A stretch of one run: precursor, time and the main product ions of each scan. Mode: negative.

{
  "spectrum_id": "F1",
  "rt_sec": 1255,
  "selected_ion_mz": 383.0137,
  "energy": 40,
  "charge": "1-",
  "mz": [100.939,113.135,118.884,140.994,153.129,181.002,183.183,190.994,200.012,210.063,211.031,222.996,229.970,229.987,230.980,231.141,233.775,243.024,248.743,249.029,266.967,274.988,275.025,278.980,285.890,295.344,302.979,303.077,307.683,314.997,326.660,338.841,345.697,347.801,349.801,372.796],
  "i": [54,66,649,670,999,412,61,795,225,98,635,596,418,90,623,106,45,324,57,50,498,556,73,157,49,49,299,94,78,675,76,57,155,49,61,53]
}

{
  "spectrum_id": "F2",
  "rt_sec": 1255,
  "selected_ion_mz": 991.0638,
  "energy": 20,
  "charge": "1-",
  "mz": [112.969,112.982,204.991,290.982,320.045,327.771,369.291,375.002,391.197,413.006,413.037,435.003,457.004,502.976,509.040,527.012,585.008,647.049,676.970,686.977,739.525,766.979,771.013,795.048,801.005,807.017,891.065,910.923,911.014,915.000,931.085,951.043,952.048,971.031,973.086,991.068],
  "i": [477,527,868,626,546,419,355,395,533,479,566,512,504,511,474,999,359,689,370,931,621,539,398,329,412,350,700,397,580,472,340,411,480,558,851,999]
}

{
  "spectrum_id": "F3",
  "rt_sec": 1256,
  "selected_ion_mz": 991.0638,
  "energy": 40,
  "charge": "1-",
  "mz": [108.992,125.095,130.993,181.012,198.985,248.971,306.982,313.172,315.991,322.992,348.992,356.992,366.976,387.020,388.987,426.055,484.993,495.083,501.032,578.980,586.970,607.059,607.093,621.031,644.777,653.123,663.060,676.990,715.386,738.040,764.998,805.032,886.094,887.021,908.092,931.074],
  "i": [702,652,450,430,772,581,578,784,999,374,490,473,388,346,709,452,398,532,378,615,408,389,430,538,782,343,386,713,406,348,702,345,342,393,520,370]
}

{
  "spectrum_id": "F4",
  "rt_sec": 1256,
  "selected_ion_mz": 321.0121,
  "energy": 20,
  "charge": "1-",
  "mz": [107.000,107.036,117.973,118.148,135.916,142.994,150.925,152.995,165.859,176.082,176.997,178.025,187.000,189.012,189.066,191.088,191.116,194.209,197.003,197.989,203.015,208.052,216.990,217.030,222.154,225.010,236.993,247.170,248.990,250.110,257.003,262.090,281.023,301.778,303.877,306.665],
  "i": [87,38,454,34,27,167,36,144,36,31,410,29,50,584,27,590,59,32,308,175,354,27,999,40,141,442,253,159,175,61,276,45,228,26,36,28]
}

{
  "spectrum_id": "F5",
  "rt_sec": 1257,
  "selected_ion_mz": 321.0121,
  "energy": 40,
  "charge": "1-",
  "mz": [107.119,115.144,115.847,116.057,125.138,127.915,130.845,157.012,163.037,167.947,172.835,180.959,186.810,190.982,191.010,192.006,192.990,193.057,194.771,194.986,201.880,210.043,222.077,231.241,232.980,233.039,240.991,243.160,249.198,276.990,289.321,294.716,297.800,306.160,312.733,319.231],
  "i": [59,53,54,48,48,48,365,70,48,97,43,89,70,745,86,64,712,43,45,887,48,139,59,118,999,48,973,75,53,91,90,53,60,65,166,80]
}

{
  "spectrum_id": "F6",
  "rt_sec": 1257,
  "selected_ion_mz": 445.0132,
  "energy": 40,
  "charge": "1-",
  "mz": [111.936,121.021,125.095,167.012,182.868,189.017,193.899,201.831,203.916,206.986,210.204,213.803,214.004,222.284,226.806,229.987,230.988,233.995,234.052,237.238,240.992,244.060,252.985,266.986,270.307,278.880,282.981,288.992,290.986,291.128,337.986,339.808,357.299,415.109,425.914,439.929],
  "i": [92,520,37,287,39,413,32,106,35,155,32,37,109,32,62,500,336,507,47,48,999,252,278,407,32,40,258,321,244,39,414,37,33,31,166,50]
}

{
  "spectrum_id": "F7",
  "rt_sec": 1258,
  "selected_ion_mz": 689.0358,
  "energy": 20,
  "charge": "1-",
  "mz": [171.008,211.012,230.985,243.122,252.972,282.999,305.208,309.017,342.981,349.023,354.985,374.985,424.999,432.981,465.012,483.555,489.027,494.997,502.960,504.983,505.006,509.001,513.012,525.011,540.984,541.125,545.016,547.004,554.025,567.977,569.003,573.021,601.010,602.013,669.664,671.302],
  "i": [533,604,348,385,999,553,470,707,758,508,967,778,760,377,785,816,929,769,443,423,645,385,549,657,804,588,498,851,430,463,535,462,623,452,383,350]
}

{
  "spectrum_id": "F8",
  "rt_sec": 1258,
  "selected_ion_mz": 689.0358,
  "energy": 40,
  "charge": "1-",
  "mz": [170.988,193.083,202.005,209.004,228.990,248.990,253.004,254.991,294.980,304.984,314.985,320.996,325.008,349.017,352.988,356.998,364.013,364.980,368.990,382.968,389.000,390.970,392.973,399.977,426.986,436.994,440.989,442.016,446.999,464.982,484.020,485.013,485.244,496.974,500.996,540.048],
  "i": [999,415,522,638,553,618,647,497,564,731,379,456,599,389,818,377,929,436,696,555,694,370,604,823,495,389,994,541,433,544,431,544,512,454,573,642]
}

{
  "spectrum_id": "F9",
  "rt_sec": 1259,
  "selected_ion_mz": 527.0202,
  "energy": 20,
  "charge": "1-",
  "mz": [147.006,170.989,178.019,187.095,199.993,203.994,204.990,207.007,211.031,223.021,225.185,239.039,242.986,248.996,252.006,258.981,266.986,269.003,282.980,296.989,297.014,303.046,307.189,310.970,312.988,323.005,342.978,358.986,382.990,400.981,418.994,420.989,424.039,442.005,463.417,486.978],
  "i": [453,536,366,292,441,435,207,431,597,404,302,235,330,257,294,233,279,532,761,293,692,606,437,353,341,999,552,420,300,343,549,513,410,214,226,443]
}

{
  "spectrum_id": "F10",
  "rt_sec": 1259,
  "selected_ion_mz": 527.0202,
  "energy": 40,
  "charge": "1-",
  "mz": [104.993,141.130,146.984,152.994,204.989,206.989,213.022,221.005,223.171,228.979,229.007,239.031,245.987,252.989,262.992,267.003,272.002,284.987,290.986,295.017,295.986,296.989,301.001,302.988,314.982,318.977,323.984,331.018,334.978,342.976,345.039,347.983,358.964,375.836,387.231,490.986],
  "i": [186,339,234,243,239,671,673,574,443,573,158,358,557,381,815,592,426,463,266,300,401,165,493,999,359,878,727,382,530,256,163,228,261,242,194,618]
}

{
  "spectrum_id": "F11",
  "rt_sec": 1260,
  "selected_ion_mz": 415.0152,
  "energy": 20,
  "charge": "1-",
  "mz": [102.057,110.998,111.084,166.138,179.107,182.970,191.106,191.124,194.970,202.984,209.113,212.083,215.883,216.980,221.001,226.990,227.047,228.990,233.001,241.111,250.995,261.121,271.068,287.167,290.981,298.993,308.197,314.987,327.004,332.078,335.088,339.917,354.971,355.020,374.988,394.835],
  "i": [610,487,349,163,411,523,348,91,68,399,207,84,107,222,584,999,71,498,348,893,333,66,131,70,334,246,188,472,126,137,998,71,290,602,291,142]
}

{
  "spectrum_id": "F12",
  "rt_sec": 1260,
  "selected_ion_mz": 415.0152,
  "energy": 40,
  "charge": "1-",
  "mz": [128.991,129.014,149.996,160.143,164.996,167.021,178.989,179.980,180.992,187.142,188.997,190.992,198.997,201.042,202.989,216.988,222.999,223.254,228.988,231.000,234.996,235.016,240.991,244.998,249.038,259.024,259.987,271.905,285.990,290.980,303.132,353.930,363.815,390.982,401.787,409.996],
  "i": [784,64,523,199,928,457,625,992,434,64,344,474,999,554,287,652,917,87,522,561,303,508,611,217,120,68,489,69,398,679,72,66,95,77,90,102]
}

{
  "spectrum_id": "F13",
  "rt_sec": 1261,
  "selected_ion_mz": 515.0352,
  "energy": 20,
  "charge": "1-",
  "mz": [104.993,116.994,175.015,177.002,182.985,185.075,192.988,212.992,236.976,245.988,248.994,250.999,290.987,300.987,302.985,310.991,311.163,320.995,325.004,330.987,331.018,336.993,346.991,350.986,351.984,354.996,367.991,370.992,390.876,391.245,397.210,410.997,427.016,428.050,454.994,480.102],
  "i": [693,652,999,272,641,640,363,432,611,773,439,497,306,663,574,219,339,280,303,297,255,629,332,280,977,338,523,256,275,267,372,245,279,404,238,268]
}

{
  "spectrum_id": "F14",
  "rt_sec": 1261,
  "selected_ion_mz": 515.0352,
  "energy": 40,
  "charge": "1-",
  "mz": [124.987,129.017,160.092,170.987,181.029,189.002,205.006,206.985,214.993,219.831,250.991,253.022,253.991,258.977,259.063,264.991,270.996,272.005,288.987,290.979,302.985,306.996,309.283,310.006,312.992,326.993,330.974,331.016,350.981,356.951,357.971,363.991,368.955,372.019,447.996,506.804],
  "i": [513,588,999,953,424,167,579,278,386,378,189,653,200,859,247,528,471,292,631,222,651,463,540,709,451,362,289,426,763,449,180,231,303,225,346,303]
}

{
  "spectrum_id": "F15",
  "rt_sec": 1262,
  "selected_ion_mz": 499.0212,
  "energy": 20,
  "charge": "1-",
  "mz": [156.990,167.002,177.187,197.000,278.986,282.996,294.997,300.095,303.120,310.992,312.974,314.984,319.907,322.970,324.991,325.030,325.271,326.995,334.987,345.014,352.963,352.999,353.415,354.996,358.994,370.972,374.996,375.083,375.283,376.983,391.017,394.982,412.990,418.971,458.996,483.577],
  "i": [473,192,240,204,779,820,552,375,93,666,246,474,108,695,319,725,107,193,379,710,220,397,218,300,198,376,999,468,296,526,139,359,270,249,298,381]
}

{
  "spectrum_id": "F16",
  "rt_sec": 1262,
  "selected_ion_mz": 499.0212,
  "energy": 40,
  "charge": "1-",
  "mz": [101.003,119.025,144.992,170.987,196.998,205.103,219.005,221.022,234.995,245.003,250.993,256.983,258.997,267.007,273.007,276.175,284.993,290.985,292.985,302.987,304.996,309.988,311.004,314.976,326.975,330.996,334.969,352.977,357.885,371.006,378.880,383.042,406.021,429.750,458.974,467.089],
  "i": [660,569,884,480,150,459,571,336,999,818,469,429,575,587,359,266,357,130,736,222,432,795,556,524,300,344,337,505,164,774,227,575,176,954,244,190]
}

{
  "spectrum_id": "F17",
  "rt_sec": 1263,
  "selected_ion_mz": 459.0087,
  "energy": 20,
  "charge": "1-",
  "mz": [107.050,118.046,133.820,143.026,153.088,161.062,196.989,204.015,208.198,222.761,236.998,238.991,240.863,252.012,274.993,279.897,289.023,289.065,291.022,296.992,298.987,306.995,325.146,326.989,330.952,336.101,354.990,359.035,397.242,398.989,415.988,418.990,419.048,424.834,439.025,447.935],
  "i": [568,152,120,867,847,183,548,873,185,83,679,314,272,425,845,107,272,278,103,385,291,999,92,495,333,111,110,293,125,182,277,349,354,162,219,157]
}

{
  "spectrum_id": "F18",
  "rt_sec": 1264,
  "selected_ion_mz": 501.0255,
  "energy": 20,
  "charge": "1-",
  "mz": [117.052,144.994,146.988,202.113,242.992,244.981,270.997,276.980,287.979,293.017,296.998,304.016,306.982,316.979,317.001,318.983,328.980,337.018,338.979,341.001,351.997,353.002,356.966,356.991,357.293,368.981,377.023,377.044,377.205,389.266,392.983,396.002,396.987,397.020,415.039,417.990],
  "i": [776,225,389,94,240,615,869,295,105,513,375,237,492,224,174,150,999,215,445,312,565,456,310,191,192,303,136,211,227,505,235,396,97,151,617,289]
}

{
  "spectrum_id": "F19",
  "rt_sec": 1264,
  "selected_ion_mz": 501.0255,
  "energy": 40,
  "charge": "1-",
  "mz": [152.995,203.939,205.019,211.133,228.001,228.190,254.982,266.989,276.991,286.190,286.992,288.992,289.008,290.982,292.150,296.989,301.886,304.986,306.978,307.036,308.973,316.979,316.998,326.979,328.970,337.009,340.987,352.984,359.978,371.448,380.958,394.972,396.792,400.987,413.305,420.998],
  "i": [161,87,65,263,391,59,195,426,393,55,180,656,923,733,153,999,58,714,515,160,519,97,327,178,187,548,661,942,422,71,212,75,136,295,64,57]
}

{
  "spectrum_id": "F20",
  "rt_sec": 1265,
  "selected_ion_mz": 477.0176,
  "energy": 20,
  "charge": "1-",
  "mz": [136.944,144.912,159.066,167.876,201.856,229.007,235.001,237.148,240.991,248.206,256.785,268.986,274.994,280.915,289.248,292.986,301.023,305.998,310.997,313.025,323.968,342.666,344.900,351.005,365.064,381.302,392.977,393.994,394.027,394.268,416.975,417.019,418.422,420.389,446.891,470.222],
  "i": [61,55,467,274,81,639,999,191,109,104,60,78,229,48,225,511,447,543,290,809,247,55,68,194,629,361,593,441,52,50,244,709,156,63,59,77]
}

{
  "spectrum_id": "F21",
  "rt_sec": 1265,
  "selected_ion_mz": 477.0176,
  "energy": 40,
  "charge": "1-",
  "mz": [115.038,125.058,127.018,139.014,146.941,146.987,171.867,173.000,190.982,191.011,204.050,204.984,216.992,237.763,249.215,256.167,264.992,272.047,272.982,278.108,309.002,321.862,348.917,359.735,366.013,369.394,369.975,371.052,377.009,378.986,388.986,391.326,391.835,393.084,393.130,450.920],
  "i": [449,999,260,57,65,98,70,605,839,75,527,413,304,118,107,65,346,68,861,96,159,332,61,121,90,180,135,690,356,70,564,112,61,520,75,71]
}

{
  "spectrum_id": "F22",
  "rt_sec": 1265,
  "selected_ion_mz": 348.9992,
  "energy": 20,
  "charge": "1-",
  "mz": [112.939,126.988,129.132,134.080,147.007,149.153,154.041,159.971,167.205,170.985,180.216,180.880,195.087,195.218,197.053,202.998,216.994,224.081,225.014,225.081,235.000,239.990,247.268,248.968,256.150,268.977,284.999,288.969,292.827,300.733,307.719,315.282,328.073,329.002,333.918,338.335],
  "i": [73,56,48,60,556,85,210,46,60,433,68,113,48,146,537,863,601,552,744,64,185,421,99,169,106,799,507,999,141,109,68,52,57,804,53,80]
}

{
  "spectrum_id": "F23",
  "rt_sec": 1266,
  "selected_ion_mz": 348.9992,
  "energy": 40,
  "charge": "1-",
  "mz": [106.044,106.085,112.098,122.011,126.996,127.094,131.833,141.069,156.996,166.003,173.994,177.997,178.993,192.913,193.077,224.999,232.985,233.244,235.890,246.134,250.721,256.095,262.144,271.303,272.002,281.983,289.973,294.109,300.197,302.775,304.859,306.336,314.150,331.942,333.956,343.922],
  "i": [999,60,77,603,263,27,32,97,250,102,408,42,437,54,51,507,506,75,54,27,70,31,42,42,27,27,46,25,70,62,27,51,31,26,39,47]
}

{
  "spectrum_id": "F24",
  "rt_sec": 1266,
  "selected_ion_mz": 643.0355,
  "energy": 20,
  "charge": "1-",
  "mz": [170.986,255.003,255.122,274.003,284.996,292.999,333.024,336.988,347.017,374.997,379.012,380.382,383.091,397.181,397.708,400.985,410.995,415.019,421.005,424.980,439.035,457.006,462.928,476.994,477.031,478.980,479.019,491.039,495.378,496.963,496.994,529.033,542.997,564.986,577.056,623.013],
  "i": [622,680,409,408,560,982,454,422,601,476,778,581,533,380,538,406,381,606,406,505,999,352,414,357,378,912,526,423,449,472,408,564,502,905,358,385]
}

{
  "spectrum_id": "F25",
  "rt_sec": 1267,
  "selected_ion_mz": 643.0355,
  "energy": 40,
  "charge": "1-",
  "mz": [118.924,123.011,125.096,146.984,152.995,157.082,173.020,175.001,187.000,211.017,216.994,236.993,252.989,297.014,304.980,305.315,311.006,323.004,326.999,328.982,343.058,344.974,356.966,365.004,375.007,378.971,379.011,386.986,389.082,394.997,402.985,418.999,419.024,427.088,438.992,507.474],
  "i": [808,543,355,811,465,821,334,537,419,801,954,489,474,685,411,673,335,414,389,432,717,417,444,369,388,426,367,562,585,999,978,418,481,634,432,611]
}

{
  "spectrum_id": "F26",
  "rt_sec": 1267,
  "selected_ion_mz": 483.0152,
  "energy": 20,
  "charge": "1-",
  "mz": [102.957,127.037,144.086,146.983,152.996,219.844,230.987,232.986,238.994,241.011,252.988,255.995,270.999,272.995,276.985,277.010,280.737,289.222,290.989,291.989,308.996,310.989,317.326,318.981,319.008,321.034,332.998,338.982,339.018,362.967,376.983,378.981,378.997,395.395,400.021,465.317],
  "i": [911,486,97,338,460,95,539,237,855,908,354,556,225,850,453,999,148,170,895,273,576,559,193,174,536,388,683,776,645,358,503,223,346,114,391,142]
}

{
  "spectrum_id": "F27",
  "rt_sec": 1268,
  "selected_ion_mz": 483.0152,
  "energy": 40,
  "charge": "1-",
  "mz": [165.000,197.988,238.976,240.986,242.001,244.185,246.995,255.027,255.061,259.858,263.024,271.016,277.997,290.916,290.987,291.995,294.985,297.177,309.019,326.988,332.973,334.999,356.972,374.765,374.995,377.219,379.749,391.459,402.973,407.094,411.321,415.274,417.748,422.987,424.791,427.526],
  "i": [999,678,57,948,274,52,395,441,174,97,293,457,587,372,476,770,876,828,368,410,581,749,771,57,638,114,56,67,564,60,106,579,132,52,44,85]
}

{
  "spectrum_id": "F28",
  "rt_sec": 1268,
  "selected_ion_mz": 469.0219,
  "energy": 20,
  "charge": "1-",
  "mz": [164.180,188.211,230.989,240.991,268.986,270.972,275.008,277.013,278.983,279.962,284.998,285.924,287.002,297.250,302.978,305.003,306.003,311.248,312.986,313.251,325.012,333.000,339.981,344.981,345.006,346.018,349.011,350.074,350.987,368.992,379.244,407.026,407.393,409.384,442.062,449.007],
  "i": [43,71,208,355,197,230,611,245,460,320,442,59,246,98,430,999,672,84,343,154,502,302,275,258,231,116,198,71,398,180,86,397,448,48,153,253]
}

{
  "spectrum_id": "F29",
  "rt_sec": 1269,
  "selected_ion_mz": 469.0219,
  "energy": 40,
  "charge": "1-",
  "mz": [135.004,153.960,164.997,168.823,202.994,205.782,211.000,214.241,214.993,228.985,229.016,240.991,251.261,256.982,264.990,265.032,270.984,271.257,273.225,277.980,278.982,286.331,306.817,312.990,313.232,319.956,320.990,325.010,328.988,335.387,340.847,374.824,383.933,406.983,421.651,446.825],
  "i": [940,53,528,56,515,42,183,63,763,473,659,894,81,600,999,305,225,46,42,63,250,46,60,513,266,216,598,238,208,42,42,354,55,378,56,53]
}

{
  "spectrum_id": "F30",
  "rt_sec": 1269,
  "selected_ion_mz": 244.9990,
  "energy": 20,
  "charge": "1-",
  "mz": [103.937,109.853,112.124,112.917,120.884,123.112,126.112,126.832,132.157,137.175,140.992,145.109,154.966,155.075,160.120,168.119,171.936,174.012,181.109,182.140,196.030,197.825,209.831,211.871,218.769,221.047,224.133,224.256,225.008,225.222,226.274,228.826,229.747,230.972,234.777,243.306],
  "i": [35,65,70,105,64,53,94,275,35,41,999,53,35,47,35,70,70,30,41,53,41,31,35,47,43,35,67,114,53,35,53,82,36,47,94,65]
}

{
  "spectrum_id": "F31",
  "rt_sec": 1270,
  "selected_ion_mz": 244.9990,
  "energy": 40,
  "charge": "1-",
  "mz": [101.093,104.935,106.003,106.903,119.019,125.068,125.107,139.962,143.989,145.088,145.923,154.102,161.902,165.823,167.992,169.219,171.011,180.109,181.015,183.159,202.048,209.804,212.139,212.905,212.975,214.938,217.854,219.097,222.123,222.206,230.132,233.138,237.056,240.262,241.223],
  "i": [20,61,415,24,41,20,20,83,20,41,45,90,33,61,29,53,34,24,49,37,24,31,37,999,33,41,25,24,45,110,33,171,24,29,29]
}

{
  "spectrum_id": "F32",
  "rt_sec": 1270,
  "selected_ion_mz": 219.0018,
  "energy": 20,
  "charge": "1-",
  "mz": [101.023,107.115,108.922,116.910,117.899,120.083,122.087,127.101,128.996,149.854,156.029,166.958,170.987,171.035,175.842,178.992,187.014,189.096,198.982,211.926,217.008,217.079],
  "i": [32,22,27,32,22,32,32,25,221,20,45,22,769,32,30,999,22,26,177,52,30,35]
}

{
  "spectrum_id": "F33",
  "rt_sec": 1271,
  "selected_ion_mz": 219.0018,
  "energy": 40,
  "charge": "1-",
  "mz": [104.995,105.024,109.063,109.963,113.958,118.924,130.964,150.191,152.162,155.060,157.840,159.922,160.142,162.141,171.057,174.926,181.807,185.932,186.036,189.226,201.189,214.256,214.928],
  "i": [999,53,20,23,25,46,68,27,41,42,38,27,26,27,38,23,23,31,23,23,35,23,41]
}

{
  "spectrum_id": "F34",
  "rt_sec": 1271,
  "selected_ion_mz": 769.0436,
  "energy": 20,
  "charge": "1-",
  "mz": [100.934,109.064,120.990,130.992,131.012,144.989,152.995,182.991,228.996,247.080,247.122,251.052,282.241,381.999,414.998,434.999,453.014,472.025,476.986,494.025,545.004,549.131,555.252,564.963,570.001,580.981,584.679,588.999,594.984,601.998,606.047,613.228,651.039,688.992,689.979,709.063],
  "i": [572,515,362,485,610,382,698,366,977,753,640,742,842,574,909,415,622,798,481,631,590,370,444,656,416,999,870,356,380,518,562,592,434,572,514,646]
}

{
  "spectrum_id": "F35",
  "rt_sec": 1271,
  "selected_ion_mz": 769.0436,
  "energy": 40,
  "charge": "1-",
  "mz": [100.934,121.062,143.010,206.982,220.988,235.000,268.998,297.017,341.962,375.006,378.973,389.019,393.000,408.988,410.992,411.039,411.990,429.002,434.993,439.026,441.024,473.152,496.983,500.973,502.591,509.004,511.001,519.732,521.004,531.027,545.456,559.023,585.019,588.971,662.977,684.992],
  "i": [999,391,538,544,570,409,580,448,502,320,489,669,342,536,564,543,715,505,675,351,430,389,320,446,438,411,324,540,825,581,343,331,664,638,324,562]
}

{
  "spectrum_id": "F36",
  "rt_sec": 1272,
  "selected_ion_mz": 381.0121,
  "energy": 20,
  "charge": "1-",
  "mz": [107.013,112.984,130.993,135.011,135.042,153.056,169.086,201.234,209.006,211.093,231.792,243.003,244.982,248.991,256.981,260.952,265.210,267.036,267.981,268.014,269.991,272.996,274.992,288.819,291.984,293.000,296.990,300.991,301.366,305.000,310.994,311.031,321.279,335.655,341.383,343.753],
  "i": [977,583,458,999,73,512,659,365,181,514,296,989,723,377,462,134,73,185,718,74,145,809,169,73,665,173,372,926,185,654,831,83,589,73,109,84]
}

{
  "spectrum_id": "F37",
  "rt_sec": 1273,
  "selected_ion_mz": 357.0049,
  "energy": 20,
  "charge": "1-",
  "mz": [147.050,154.988,157.892,173.013,179.203,184.106,197.021,199.020,200.042,205.961,208.992,212.164,215.908,223.228,226.801,237.072,237.163,241.010,241.141,241.169,244.940,247.024,250.987,267.144,267.755,272.300,285.200,285.232,295.226,297.035,317.987,318.373,328.659,334.401,338.987,354.060],
  "i": [43,538,43,117,55,74,693,237,39,64,251,51,55,51,105,116,131,306,707,82,604,55,296,44,112,43,766,133,999,351,213,184,59,90,651,43]
}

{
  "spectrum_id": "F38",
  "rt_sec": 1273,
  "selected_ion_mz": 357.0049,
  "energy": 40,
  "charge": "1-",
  "mz": [106.975,111.962,113.854,115.989,123.990,146.061,153.860,157.147,159.189,159.891,161.005,171.066,175.004,189.975,202.988,210.996,216.991,217.050,225.974,227.272,229.010,252.983,262.235,264.220,275.719,284.951,288.861,291.253,319.236,326.174,326.746,328.779,332.325,337.382,341.129,344.412],
  "i": [38,59,59,107,652,54,60,48,75,86,141,38,44,59,938,164,999,59,54,38,775,43,54,49,43,59,54,172,54,38,50,64,64,70,44,48]
}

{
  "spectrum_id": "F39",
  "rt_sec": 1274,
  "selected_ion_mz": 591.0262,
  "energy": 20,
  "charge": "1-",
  "mz": [112.985,129.018,142.011,143.037,177.124,178.987,213.077,239.012,266.989,303.007,317.971,322.987,348.999,355.034,357.026,368.997,384.986,391.011,392.986,396.960,406.988,425.001,431.018,435.005,447.090,463.013,466.566,471.011,487.027,491.023,507.025,510.996,523.493,570.992,571.065,572.014],
  "i": [524,533,879,515,999,559,540,486,603,528,589,746,620,475,889,708,918,912,427,571,682,724,661,501,592,726,457,521,521,544,723,443,613,644,451,438]
}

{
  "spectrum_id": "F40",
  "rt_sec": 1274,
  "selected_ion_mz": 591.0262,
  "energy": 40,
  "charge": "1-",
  "mz": [163.033,188.992,203.016,222.130,227.125,244.021,248.996,257.140,259.002,272.991,278.974,292.978,296.998,306.977,314.974,316.983,322.992,327.004,337.004,338.988,341.003,344.987,352.982,355.011,358.984,365.974,366.978,381.024,386.986,392.973,402.982,404.985,406.967,429.009,514.894,538.973],
  "i": [661,392,541,999,450,502,459,317,634,470,373,601,579,278,302,460,903,419,219,417,249,454,276,566,468,654,211,528,767,265,519,420,440,988,273,864]
}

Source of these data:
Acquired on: Agilent 6560 Ion Mobility
Sample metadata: run type: pooled QC; method: negative mode, DDA, reversed phase lipidomics; chromatography: Reversed phase; Thermo Hypersil GOLD aQ (100 x 2.1mm,1.9um); material: Kidney
Data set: Hypertonic stress promotes intracellular lipid accumulation via glutamine anaplerosis
Accession: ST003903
